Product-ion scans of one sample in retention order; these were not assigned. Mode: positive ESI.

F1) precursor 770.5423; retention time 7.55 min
226.001 10
279.232 14
293.172 58
309.258 20
332.273 17
339.248 29
381.199 12
393.206 8
398.206 20
407.320 31
433.027 16
447.242 7
508.177 7
509.588 18
511.655 8
531.300 12
549.990 16
553.373 13
563.656 8
571.699 18
591.397 14
644.337 8
645.255 21
663.011 12
672.200 17
673.491 29
683.633 15
685.283 40
686.425 6
710.368 34
726.012 15
727.521 7
735.433 6
739.029 30
739.906 11
752.824 100

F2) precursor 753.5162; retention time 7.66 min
156.168 4
248.858 3
258.194 3
289.125 4
313.869 4
361.072 3
376.259 55
377.262 100
378.265 54
402.185 4
411.723 3
448.285 4
594.026 4
716.870 5

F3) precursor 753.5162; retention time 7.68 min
376.309 57
377.326 100
378.302 59

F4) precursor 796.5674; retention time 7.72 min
273.031 13
331.159 18
349.302 17
398.457 57
399.392 59
413.309 28
419.156 24
420.199 17
421.300 21
423.397 15
436.395 15
453.195 17
509.249 12
523.384 20
525.364 15
533.325 22
549.550 20
583.150 34
600.124 17
640.378 20
687.376 23
709.612 51
711.336 100
720.670 17
734.296 40
736.383 32
737.410 33
738.213 12
740.339 23
743.226 45
747.395 13
748.955 14
752.724 59
768.040 26
779.375 28
780.468 33

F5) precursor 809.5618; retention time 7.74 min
208.132 41
371.155 17
394.911 12
400.784 9
416.125 13
433.231 48
434.330 100
441.413 14
450.294 18
458.237 13
462.438 13
496.906 22
499.188 14
524.145 13
531.332 12
566.417 16
604.048 13
624.404 17
660.253 14
663.482 17
712.716 16
722.673 10
723.651 34
728.255 18
731.513 30
735.051 30
747.320 16
749.438 17
751.329 18
752.393 17
767.512 22
790.778 10
791.485 29
792.566 37
798.378 54
800.513 73

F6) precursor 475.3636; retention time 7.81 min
100.112 52
376.259 100
475.361 13

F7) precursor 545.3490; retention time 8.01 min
126.869 7
138.058 7
139.996 7
164.994 8
170.043 30
170.835 8
293.288 9
371.376 7
375.338 12
376.309 100
377.247 10
394.444 6
399.386 11
405.194 23
413.342 7
415.011 10
419.755 7
425.374 6
429.295 7
443.092 6
455.436 9
459.457 11
460.252 14
463.901 12
468.387 23
471.475 13
485.181 43
486.183 8
487.305 27
501.236 23
502.133 10
502.973 9
511.590 9
527.367 48
528.266 44
536.948 8

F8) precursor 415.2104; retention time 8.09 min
91.001 3
118.982 100
126.950 6
132.972 5
277.139 7
279.191 3
295.107 20
397.253 5

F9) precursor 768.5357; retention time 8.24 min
376.371 42
377.208 10
393.352 90
397.415 4
398.836 18
404.810 7
547.568 8
649.113 10
670.714 14
683.078 10
709.423 6
724.237 4
751.608 100
752.467 15

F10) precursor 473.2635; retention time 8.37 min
98.096 8
165.028 6
175.204 9
205.010 9
209.125 10
216.002 6
225.280 15
253.202 32
255.017 12
273.260 10
274.148 7
279.286 20
285.142 19
315.356 7
323.243 19
329.130 26
332.027 9
332.954 6
339.264 7
356.255 6
366.149 8
371.368 12
374.390 24
376.234 34
378.264 18
388.300 38
392.450 11
415.198 52
419.323 11
427.278 6
428.388 17
438.419 9
441.417 15
454.305 12
454.942 21
455.934 100

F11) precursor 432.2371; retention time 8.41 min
98.984 100
100.134 5
183.839 7
192.080 6
201.112 27
208.953 17
210.949 25
319.110 11
320.112 27
375.170 21
376.174 95
409.291 7

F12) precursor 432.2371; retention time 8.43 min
211.079 3
319.013 5
321.004 21
322.915 13
369.288 2
372.253 3
374.412 7
375.183 20
376.168 100
377.076 4
387.306 4
390.335 2
397.328 3
414.346 6
415.217 72

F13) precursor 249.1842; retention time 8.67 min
109.059 12
127.006 29
134.999 42
149.029 15
151.126 3
161.106 3
163.141 4
175.058 42
176.102 5
177.075 5
179.076 4
189.075 5
191.130 6
193.089 33
203.229 5
207.147 3
217.141 4
221.168 4
231.147 100
232.175 8

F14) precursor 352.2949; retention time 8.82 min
140.080 6
161.034 3
180.145 6
186.150 4
188.064 4
194.137 18
196.111 5
204.228 4
208.100 11
218.155 3
221.188 6
222.131 5
224.182 5
236.144 8
237.202 6
238.138 32
252.172 6
257.295 3
265.975 4
270.272 8
275.033 4
280.192 7
281.244 3
292.247 10
293.136 7
294.341 12
295.168 8
296.173 12
303.045 5
307.176 9
309.240 6
317.218 9
320.116 5
334.376 63
335.314 39
352.292 100

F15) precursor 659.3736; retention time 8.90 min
197.158 7
239.233 9
293.255 8
321.368 6
351.206 19
353.406 8
365.306 5
373.305 14
377.365 12
381.323 5
400.429 8
401.460 5
411.183 7
466.270 5
474.483 13
475.179 5
487.354 83
488.366 100
504.272 8
527.517 12
559.725 8
575.243 13
597.128 19
598.362 6
599.418 7
600.660 5
601.633 7
603.411 9
615.338 6
623.495 6
629.413 13
641.580 37
642.550 11
646.602 9
651.115 12
657.774 7

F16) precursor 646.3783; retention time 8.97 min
201.048 6
329.144 3
401.207 12
529.269 18
583.312 3
601.376 100

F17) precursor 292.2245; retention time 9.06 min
156.072 7
163.141 3
166.104 5
170.044 6
177.155 2
180.143 3
184.114 3
194.153 3
210.141 3
215.207 2
233.118 2
234.292 2
236.263 3
239.133 9
247.234 2
257.093 20
274.210 35
275.183 100
276.295 2

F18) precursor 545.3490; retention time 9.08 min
114.151 8
206.928 14
255.086 9
256.149 8
291.121 10
330.993 10
335.228 11
340.362 14
345.330 9
355.152 15
367.435 14
374.103 10
389.074 10
391.193 20
413.207 35
417.163 10
423.231 12
429.143 17
433.118 8
441.107 10
451.287 9
458.060 9
460.252 20
463.143 12
471.506 25
482.541 15
485.319 95
486.099 18
499.124 9
501.296 25
502.096 23
510.322 33
523.092 15
527.260 100
528.201 27
530.291 19

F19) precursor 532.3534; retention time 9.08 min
319.108 15
375.171 100
431.233 27
487.296 3

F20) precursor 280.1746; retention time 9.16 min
89.082 20
135.076 2
144.958 41
149.067 2
150.938 11
156.060 2
165.158 2
170.169 2
184.133 2
206.042 5
207.022 13
244.254 4
245.185 25
262.115 18
263.140 100

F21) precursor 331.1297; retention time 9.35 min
83.051 14
101.060 2
149.059 2
174.968 54
181.113 9
205.027 2
209.245 3
219.192 2
223.182 2
227.130 9
231.111 41
232.195 6
253.077 18
254.980 6
267.229 3
273.224 5
275.086 100
276.174 6
285.258 3
289.310 4
295.316 3
301.311 3
313.314 34
314.269 5

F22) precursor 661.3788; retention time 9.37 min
263.114 19
329.310 32
334.365 43
337.283 31
357.356 35
358.292 28
373.357 24
379.371 20
411.960 19
419.462 32
454.894 24
473.366 25
479.308 23
493.395 18
531.216 22
532.408 60
548.631 59
549.803 31
559.015 27
562.915 19
563.722 19
567.553 30
576.701 29
579.291 24
599.395 32
610.269 23
612.361 58
617.473 59
618.292 31
625.446 46
633.049 37
635.230 24
643.555 82
644.495 100
652.660 31
659.354 23

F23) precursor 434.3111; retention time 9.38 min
98.984 68
131.114 8
147.116 42
148.120 42
164.921 26
224.056 15
244.997 100
246.002 37
268.182 8
308.752 9
321.030 18
322.031 25
332.132 22
333.135 52
341.739 10
350.243 43
354.216 10
376.258 21
377.087 10
378.094 52
389.197 20
416.290 43

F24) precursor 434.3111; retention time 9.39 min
164.899 13
181.129 9
210.247 10
216.182 8
245.023 11
245.983 7
279.077 13
280.097 26
281.129 6
290.308 7
321.007 29
322.067 21
322.934 29
323.901 11
324.908 10
332.962 6
336.191 9
347.240 9
352.312 7
358.322 7
371.314 12
374.316 14
375.130 9
376.273 28
377.145 34
378.114 84
379.121 8
388.179 22
389.243 88
390.424 8
399.230 7
402.238 7
403.457 7
416.274 100
417.284 50
425.677 26

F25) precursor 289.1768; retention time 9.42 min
88.048 7
106.010 30
107.044 14
120.918 4
127.091 3
128.900 3
135.102 5
149.044 10
151.078 3
163.159 3
167.106 4
175.012 6
177.131 3
187.128 2
193.183 2
201.198 3
203.049 6
204.011 3
205.072 7
213.028 4
215.104 7
217.221 6
227.126 4
228.162 11
229.119 17
231.248 2
233.105 9
243.221 19
245.167 11
247.146 4
253.262 10
254.103 4
261.200 24
271.206 100
272.206 10
273.175 2

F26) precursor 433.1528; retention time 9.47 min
158.935 3
211.023 2
215.113 12
223.149 10
226.965 3
244.972 15
271.292 3
279.130 29
280.177 2
321.056 45
322.080 4
322.951 7
335.208 11
376.080 3
377.150 100
378.108 8
387.297 7
388.260 38
415.200 5
416.429 3
424.908 3

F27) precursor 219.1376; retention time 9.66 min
89.126 4
95.081 6
97.088 4
107.133 7
117.069 2
121.112 5
123.105 7
131.134 5
135.124 23
145.167 14
147.097 2
149.087 25
149.914 7
159.118 7
161.065 13
163.140 22
173.073 46
175.025 10
177.216 15
177.968 4
191.188 9
201.156 100
202.105 8

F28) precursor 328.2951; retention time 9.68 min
149.057 22
149.974 23
167.040 6
170.083 7
174.861 15
181.087 6
197.031 4
199.245 6
205.063 37
206.137 67
207.053 9
208.144 16
209.060 5
219.212 5
228.196 6
234.281 3
238.148 4
241.148 4
246.213 4
250.286 4
251.039 23
252.196 22
253.084 70
255.203 4
256.210 10
271.121 5
272.170 4
274.332 5
282.344 16
284.330 11
285.313 5
286.193 4
296.919 20
300.218 5
310.193 100
311.270 52

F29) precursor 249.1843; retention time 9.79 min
109.128 10
135.025 8
137.070 3
149.146 8
151.027 8
161.065 3
163.076 7
165.137 2
175.110 9
176.127 2
177.114 11
179.092 48
189.109 3
191.217 5
193.072 5
203.134 3
221.158 2
231.189 100
232.269 3

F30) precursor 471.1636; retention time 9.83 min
192.978 43
198.988 16
216.969 4
261.196 5
311.245 4
368.988 2
383.106 4
385.110 100
386.132 14
403.073 32
404.053 4
411.255 5
412.762 4
413.490 3
427.176 17
428.208 3
435.263 8
453.318 15
454.325 6
462.518 3

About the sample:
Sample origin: Homo sapiens
Mass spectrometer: LTQ Orbitrap Velos
Preparation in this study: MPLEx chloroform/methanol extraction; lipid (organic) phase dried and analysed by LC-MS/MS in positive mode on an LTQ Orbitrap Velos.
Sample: treatment: MERS-CoV expressing RFP infection; time: 24 hours; material: Calu-3 2B4 cells; method: lipidomics, positive mode
Study: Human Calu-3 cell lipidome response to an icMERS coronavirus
